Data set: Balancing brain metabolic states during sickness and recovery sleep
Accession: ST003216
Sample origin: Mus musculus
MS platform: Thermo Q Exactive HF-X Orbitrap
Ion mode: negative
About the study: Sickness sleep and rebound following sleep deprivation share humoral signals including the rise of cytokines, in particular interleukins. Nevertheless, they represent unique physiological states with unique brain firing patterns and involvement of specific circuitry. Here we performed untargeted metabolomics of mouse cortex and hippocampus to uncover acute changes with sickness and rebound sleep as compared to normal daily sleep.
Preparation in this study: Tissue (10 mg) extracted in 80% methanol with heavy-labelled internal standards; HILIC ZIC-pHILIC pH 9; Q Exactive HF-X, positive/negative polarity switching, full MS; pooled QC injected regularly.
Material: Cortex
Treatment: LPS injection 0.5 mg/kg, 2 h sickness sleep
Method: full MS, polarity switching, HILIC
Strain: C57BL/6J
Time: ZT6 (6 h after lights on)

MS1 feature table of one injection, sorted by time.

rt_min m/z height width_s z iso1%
8.44 219.1753 3.9e6 16 - -
8.45 123.9957 3.1e6 4 - -
8.45 126.0113 3.0e6 4 - -
8.45 129.0919 2.6e6 22 - -
8.45 361.0470 3.4e5 11 - -
8.45 127.0035 3.3e5 13 - -
8.45 239.1149 3.2e5 9 - -
8.47 147.0297 4.6e6 13 - -
8.47 78.9590 1.1e6 21 - -
8.47 124.0313 5.1e5 6 - -
8.47 81.9529 4.9e5 7 - -
8.47 80.9651 3.4e5 16 - -
8.47 751.0767 2.9e5 10 - -
8.49 172.1423 2.8e5 96 - -
8.51 874.0963 7.9e5 10 1 33
8.51 94.9902 3.0e5 18 - -
8.53 128.0071 3.8e5 9 - -
8.55 624.0664 1.5e6 12 1 19
8.55 81.9531 9.8e5 10 - -
8.55 374.0363 7.6e5 7 - -
8.57 125.0042 3.6e6 8 - -
8.57 123.9819 1.5e6 6 - -
8.57 506.1245 1.4e6 8 - -
8.57 749.0813 1.1e6 12 1 20
8.57 631.1397 9.0e5 8 1 27
8.57 106.9807 8.7e5 11 - -
8.57 123.6060 8.4e5 10 - -
8.57 124.4103 7.7e5 11 - -
8.57 250.0213 7.4e5 10 - -
8.58 124.0108 3.2e6 8 - -
8.58 111.9471 2.7e6 10 - -
8.58 124.0125 1.4e6 10 - -
8.58 756.1543 4.5e5 9 - -
8.60 226.0485 3.4e6 10 - -
8.60 181.0270 1.1e6 8 - -
8.60 230.0195 5.6e5 8 - -
8.60 316.0340 4.7e5 14 - -
8.60 167.0113 4.1e5 10 - -
8.60 231.0984 3.3e5 11 - -
8.60 264.1603 3.1e5 25 - -
